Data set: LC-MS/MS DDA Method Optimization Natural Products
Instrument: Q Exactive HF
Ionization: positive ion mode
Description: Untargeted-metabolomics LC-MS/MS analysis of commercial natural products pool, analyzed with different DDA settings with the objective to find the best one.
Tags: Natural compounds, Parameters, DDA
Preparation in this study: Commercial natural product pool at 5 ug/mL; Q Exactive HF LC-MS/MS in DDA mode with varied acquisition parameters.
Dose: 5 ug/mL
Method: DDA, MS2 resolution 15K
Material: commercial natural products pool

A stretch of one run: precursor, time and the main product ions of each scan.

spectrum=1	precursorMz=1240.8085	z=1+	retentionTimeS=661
       m/e  Abundance
---------------------
   137.865          3
   216.882         14
   303.315          3
   303.348          3
   558.023          2
   561.372          3
   646.431          3
   874.550          2
   962.138          2
  1100.720          5
  1128.719         16
  1212.820          6
  1222.818          4
  1240.815        100

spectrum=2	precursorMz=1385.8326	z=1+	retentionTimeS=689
       m/e  Abundance
---------------------
   461.287         11
   479.298          9
   501.318          4
   675.408         44
   693.418        100

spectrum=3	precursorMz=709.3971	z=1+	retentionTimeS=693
       m/e  Abundance
---------------------
    57.972          5
    62.029          5
   100.067          5
   107.069          6
   115.840          6
   236.007          6
   477.261          7
   650.808          6
   691.378         40
   709.390        100

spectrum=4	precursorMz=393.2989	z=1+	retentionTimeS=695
       m/e  Abundance
---------------------
    74.097          8
    88.062          5
   284.813          5
   303.322         15
   393.297        100

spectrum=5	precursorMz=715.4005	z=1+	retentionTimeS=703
       m/e  Abundance
---------------------
    69.014          4
    74.097         12
   459.073          5
   479.305          6
   605.691          5
   697.388         12
   715.400        100

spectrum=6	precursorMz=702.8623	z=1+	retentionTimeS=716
       m/e  Abundance
---------------------
    90.977         65
   158.964         60
   226.951        100
   362.925          4

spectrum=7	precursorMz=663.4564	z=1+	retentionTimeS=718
       m/e  Abundance
---------------------
    57.071         22
   303.337          9
   327.077         39
   383.140         53
   439.203         67
   495.266        100
   551.329         40
   607.390         10
   663.465         38

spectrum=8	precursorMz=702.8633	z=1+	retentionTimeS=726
       m/e  Abundance
---------------------
    74.097          4
    90.977         72
   158.964         63
   226.951        100
   362.925          6

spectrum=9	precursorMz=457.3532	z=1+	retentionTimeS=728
       m/e  Abundance
---------------------
    51.920          5
    74.097          6
   184.889          8
   273.242          6
   303.326         11
   457.351        100

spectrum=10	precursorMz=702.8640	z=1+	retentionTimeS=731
       m/e  Abundance
---------------------
    90.977         70
   158.964         61
   217.831          4
   226.951        100
   362.927          5

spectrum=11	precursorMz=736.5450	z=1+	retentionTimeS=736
       m/e  Abundance
---------------------
    57.071         12
    64.978          4
    74.097        100
    90.977          6
   159.999          5
   226.952          9
   439.201          7
   495.267         14
   551.328          6

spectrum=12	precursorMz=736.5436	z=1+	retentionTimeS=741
       m/e  Abundance
---------------------
    57.071         18
    74.097        100
    90.978          7
   158.964          6
   226.953          8
   439.205          7
   495.266         12
   551.326          6

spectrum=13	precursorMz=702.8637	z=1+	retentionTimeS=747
       m/e  Abundance
---------------------
    90.977         75
   158.964         67
   216.848          6
   226.951        100
   362.925          5

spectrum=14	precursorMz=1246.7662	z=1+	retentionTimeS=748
       m/e  Abundance
---------------------
    90.977         22
   158.964         32
   218.257         10
   226.951        100
   294.938          8
   303.328          4
   362.926         26
   430.913         32
   498.899         10
   566.889          7

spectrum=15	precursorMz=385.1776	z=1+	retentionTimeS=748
       m/e  Abundance
---------------------
    64.978          7
   174.076          7
   303.313         19
   385.177        100

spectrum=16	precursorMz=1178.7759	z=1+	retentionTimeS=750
       m/e  Abundance
---------------------
    90.977         24
   158.964         37
   226.952        100
   362.926         30
   430.914         27

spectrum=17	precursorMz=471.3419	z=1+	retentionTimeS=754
       m/e  Abundance
---------------------
    62.982         10
    83.988          3
    90.977          6
   129.988         11
   159.998         28
   169.215          4
   191.031          4
   218.235         18
   241.186          4
   471.342        100

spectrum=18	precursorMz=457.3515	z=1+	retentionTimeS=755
       m/e  Abundance
---------------------
   184.888         10
   303.341         17
   457.352        100

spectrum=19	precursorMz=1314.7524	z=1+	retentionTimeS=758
       m/e  Abundance
---------------------
    90.977         17
   158.964         31
   217.776         10
   226.951        100
   294.939          5
   362.926         29
   430.913         39
   498.902         12
   566.889          7
   634.876          5

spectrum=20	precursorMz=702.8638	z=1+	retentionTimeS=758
       m/e  Abundance
---------------------
    90.977         76
   158.964         63
   226.951        100
   362.926          6

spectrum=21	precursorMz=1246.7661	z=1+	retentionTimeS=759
       m/e  Abundance
---------------------
    90.977         22
   158.964         34
   216.848         13
   226.951        100
   294.939          7
   362.926         30
   430.914         30
   498.901          9
   566.890          6

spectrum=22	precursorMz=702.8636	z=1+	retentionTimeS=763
       m/e  Abundance
---------------------
    90.977         75
   158.964         65
   226.951        100
   362.926          5

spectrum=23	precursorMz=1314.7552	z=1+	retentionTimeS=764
       m/e  Abundance
---------------------
    90.977         20
   158.964         31
   226.951        100
   294.940          7
   362.926         28
   430.914         34
   498.903         12
   566.887          7

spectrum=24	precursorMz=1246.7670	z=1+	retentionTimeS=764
       m/e  Abundance
---------------------
    90.977         22
   158.964         37
   226.951        100
   294.938          6
   362.926         29
   430.913         35
   498.901         13
   566.887          6

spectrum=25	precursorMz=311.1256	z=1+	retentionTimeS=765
       m/e  Abundance
---------------------
   142.939        100
   175.034         23
   311.126         49

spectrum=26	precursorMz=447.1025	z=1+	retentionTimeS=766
       m/e  Abundance
---------------------
    90.977         14
   106.951         13
   142.939         39
   160.075          4
   174.938          6
   175.034          7
   311.126        100
   342.704          4
   363.368          5

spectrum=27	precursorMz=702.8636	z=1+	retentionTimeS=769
       m/e  Abundance
---------------------
    90.977         71
   158.964         63
   226.951        100
   362.926          5

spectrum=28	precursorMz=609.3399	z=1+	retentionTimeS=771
       m/e  Abundance
---------------------
    64.978          4
    70.045          3
    73.061          3
   200.954          3
   202.984          3
   218.272         13
   609.339        100

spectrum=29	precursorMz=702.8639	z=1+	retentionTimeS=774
       m/e  Abundance
---------------------
    90.977         74
   158.964         62
   226.951        100
   362.927          5

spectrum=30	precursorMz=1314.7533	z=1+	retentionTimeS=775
       m/e  Abundance
---------------------
    90.977         20
   158.964         31
   226.951        100
   294.939          6
   362.926         35
   430.913         37
   498.900         10
   566.887         10
